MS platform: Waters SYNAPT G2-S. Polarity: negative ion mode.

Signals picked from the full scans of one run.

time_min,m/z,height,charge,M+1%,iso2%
0.30,339.873,2.3e2,-,-,-
0.76,159.030,1.8e3,-,-,-
0.76,276.847,1.1e3,-,-,-
0.85,115.004,1.8e3,-,-,-
0.85,238.890,9.6e2,-,-,-
0.90,134.895,2.1e3,-,-,-
0.90,142.051,2.0e3,-,-,-
0.99,151.887,1.2e3,-,-,-
0.99,168.890,8.7e2,-,-,-
0.99,403.012,5.5e2,-,-,-
1.04,568.942,1.8e3,-,-,-
1.04,271.057,1.6e3,-,-,-
1.04,151.026,1.5e3,-,-,-
1.04,228.940,1.2e3,-,-,-
1.04,253.082,9.0e2,-,-,-
1.04,370.906,5.9e2,-,-,-
1.10,268.997,2.1e3,-,-,-
1.10,270.109,1.6e3,-,-,-
1.10,216.099,1.4e3,-,-,-
1.10,199.941,1.3e3,-,-,-
1.10,408.998,1.1e3,-,-,-
1.10,176.980,1.0e3,-,-,-
1.10,213.002,9.8e2,-,-,-
1.10,310.101,9.3e2,-,-,-
1.10,155.952,8.1e2,-,-,-
1.10,130.051,5.7e2,-,-,-
1.10,417.944,4.9e2,-,-,-
1.18,394.134,9.8e2,-,-,-
1.18,270.959,9.4e2,-,-,-
1.18,343.026,8.3e2,-,-,-
1.18,246.991,6.4e2,-,-,-
1.18,442.006,5.7e2,-,-,-
1.18,463.103,5.3e2,-,-,-
1.24,285.072,1.7e3,-,-,-
1.24,215.002,1.3e3,-,-,-
1.24,284.088,1.1e3,-,-,-
1.24,234.002,1.0e3,-,-,-
1.24,485.090,7.3e2,-,-,-
1.24,144.030,5.6e2,-,-,-
1.24,270.948,2.7e2,-,-,-
1.32,301.054,1.9e3,-,-,-
1.32,148.040,1.6e3,-,-,-
1.32,220.992,1.3e3,-,-,-
1.32,418.108,1.3e3,-,-,-
1.32,248.969,1.1e3,-,-,-
1.32,338.948,1.1e3,-,-,-
1.32,206.988,7.2e2,-,-,-
1.32,174.077,7.0e2,-,-,-
1.32,252.949,6.5e2,-,-,-
1.32,327.084,5.4e2,-,-,-
1.32,216.919,5.0e2,-,-,-
1.32,365.069,4.0e2,-,-,-
1.32,292.932,3.1e2,-,-,-
1.32,317.074,3.0e2,-,-,-
1.38,245.114,1.8e3,-,-,-
1.38,343.066,1.7e3,1,17,-
1.38,183.052,1.1e3,-,-,-
1.38,191.002,9.7e2,-,-,-
1.38,168.078,9.3e2,-,-,-
1.38,188.093,6.5e2,-,-,-
1.38,174.956,5.2e2,-,-,-
1.38,335.082,4.2e2,-,-,-
1.38,277.083,4.0e2,-,-,-
1.38,172.062,3.2e2,-,-,-
1.46,365.049,2.0e3,1,31,-
1.46,153.019,1.5e3,-,-,-
1.46,198.040,1.0e3,-,-,-
1.46,267.074,8.0e2,-,-,-
1.46,260.883,6.7e2,-,-,-
1.46,154.928,4.0e2,-,-,-
1.46,198.917,3.9e2,-,-,-
1.46,176.901,3.5e2,-,-,-
1.51,133.051,1.9e3,-,-,-
1.51,243.992,1.7e3,-,-,-
1.51,229.070,1.0e3,-,-,-
1.51,344.040,8.8e2,-,-,-
1.51,254.917,4.0e2,-,-,-
1.51,184.060,2.4e2,-,-,-
1.57,341.048,2.1e3,-,-,-
1.57,103.040,1.1e3,-,-,-
1.57,186.929,6.3e2,-,-,-
1.57,212.054,5.7e2,-,-,-
1.57,166.051,5.1e2,-,-,-
1.65,339.032,1.1e3,-,-,-
1.65,186.076,6.7e2,-,-,-
1.65,311.037,3.6e2,-,-,-
1.71,213.088,2.0e3,-,-,-
1.71,405.101,1.5e3,-,-,-
1.71,155.035,3.3e2,-,-,-
1.79,290.034,1.1e3,-,-,-
1.79,287.076,7.3e2,-,-,-
1.79,220.064,7.0e2,-,-,-
1.85,143.035,1.5e3,-,-,-
1.85,175.061,9.9e2,-,-,-
1.93,141.019,1.7e3,-,-,-
1.93,445.097,1.6e3,-,-,-
1.93,373.172,1.4e3,-,-,-
1.93,309.109,1.4e3,-,-,-
1.93,203.973,1.2e3,-,-,-
1.99,187.061,2.0e3,-,-,-
1.99,161.082,1.9e3,-,-,-
1.99,393.138,1.7e3,-,-,-
1.99,260.024,1.4e3,-,-,-
1.99,331.100,1.0e3,-,-,-
1.99,217.071,1.0e3,-,-,-
1.99,273.059,9.5e2,-,-,-
1.99,169.051,9.5e2,-,-,-
2.05,327.072,2.1e3,-,-,-
2.05,413.106,2.0e3,-,-,-
2.05,367.065,1.7e3,-,-,-
2.05,429.102,1.7e3,-,-,-
2.05,401.107,1.5e3,-,-,-
2.05,246.007,1.5e3,-,-,-
2.05,387.092,1.2e3,-,-,-
2.05,403.123,1.1e3,-,-,-
2.05,380.163,8.9e2,-,-,-
2.05,241.071,7.0e2,-,-,-
2.05,218.013,6.8e2,-,-,-
2.13,268.082,2.0e3,-,-,-
2.13,180.066,1.6e3,-,-,-
2.13,271.081,1.3e3,-,-,-
2.13,395.153,1.1e3,-,-,-
2.13,265.074,9.3e2,-,-,-
2.13,437.105,6.4e2,-,-,-
2.19,129.056,2.1e3,-,-,-
2.19,343.102,2.0e3,-,-,-
2.19,187.007,1.7e3,-,-,-
2.19,211.060,1.3e3,-,-,-
2.19,125.061,1.2e3,-,-,-
2.19,391.159,1.2e3,-,-,-
2.19,201.076,1.0e3,-,-,-
2.19,349.131,8.4e2,-,-,-
2.27,293.123,2.1e3,-,-,-
2.27,342.088,2.0e3,-,-,-
2.27,391.064,1.9e3,-,-,-
2.27,307.121,1.8e3,-,-,-
2.27,355.102,1.7e3,-,-,-
2.27,425.107,1.0e3,-,-,-
2.53,229.107,1.8e3,-,-,-
2.53,331.139,1.3e3,-,-,-
2.53,331.175,5.2e2,-,-,-
2.61,320.116,1.9e3,-,-,-
2.61,419.154,1.8e3,-,-,-
2.61,207.065,1.5e3,-,-,-
2.61,329.159,1.4e3,-,-,-
2.61,373.148,1.1e3,-,-,-
2.61,441.136,1.0e3,-,-,-
2.61,473.200,7.8e2,-,-,-
2.67,318.101,1.1e3,-,-,-
2.75,369.117,2.0e3,-,-,-
2.75,223.096,1.7e3,-,-,-
2.75,301.037,1.6e3,-,-,-
2.75,346.131,1.3e3,-,-,-
2.75,463.215,1.1e3,-,-,-
2.75,195.102,9.4e2,-,-,-
2.75,195.051,8.4e2,-,-,-
2.75,125.098,7.4e2,-,-,-
2.81,404.162,2.0e3,-,-,-
2.81,419.191,1.6e3,-,-,-
2.81,334.132,1.4e3,-,-,-
2.81,477.100,1.3e3,-,-,-
2.81,205.049,1.2e3,-,-,-
2.81,177.055,9.5e2,-,-,-
2.81,327.144,8.5e2,-,-,-
2.81,315.017,4.7e2,-,-,-
2.89,467.152,2.1e3,-,-,-
2.89,425.180,1.8e3,-,-,-
2.89,197.118,1.8e3,-,-,-
2.89,209.080,1.4e3,-,-,-
2.94,157.014,2.0e3,-,-,-
2.94,487.179,1.5e3,-,-,-
2.94,330.100,1.3e3,-,-,-
2.94,298.128,7.5e2,-,-,-
3.00,497.232,1.8e3,-,-,-
3.08,301.071,1.2e3,-,-,-
3.14,164.072,1.7e3,-,-,-
3.14,257.102,8.2e2,-,-,-
3.14,421.208,6.6e2,-,-,-
3.22,147.046,2.1e3,-,-,-
3.22,315.181,1.4e3,-,-,-
3.22,439.122,1.4e3,-,-,-
3.22,273.134,1.3e3,-,-,-
3.22,213.114,1.2e3,-,-,-
3.22,179.071,1.1e3,-,-,-
3.22,355.176,3.0e2,-,-,-
3.28,181.087,2.1e3,-,-,-
3.28,299.161,1.6e3,-,-,-
3.28,301.165,1.6e3,-,-,-
3.28,233.012,1.5e3,-,-,-
3.28,273.171,1.0e3,-,-,-
3.28,335.171,9.8e2,-,-,-
3.28,435.185,5.3e2,-,-,-
3.28,377.181,3.0e2,-,-,-
3.36,381.117,1.7e3,-,-,-
3.36,389.144,1.6e3,-,-,-
3.36,289.165,1.5e3,-,-,-
3.36,549.166,1.5e3,-,-,-
3.36,199.134,1.2e3,-,-,-
3.36,467.153,9.1e2,-,-,-
3.36,497.201,8.4e2,-,-,-
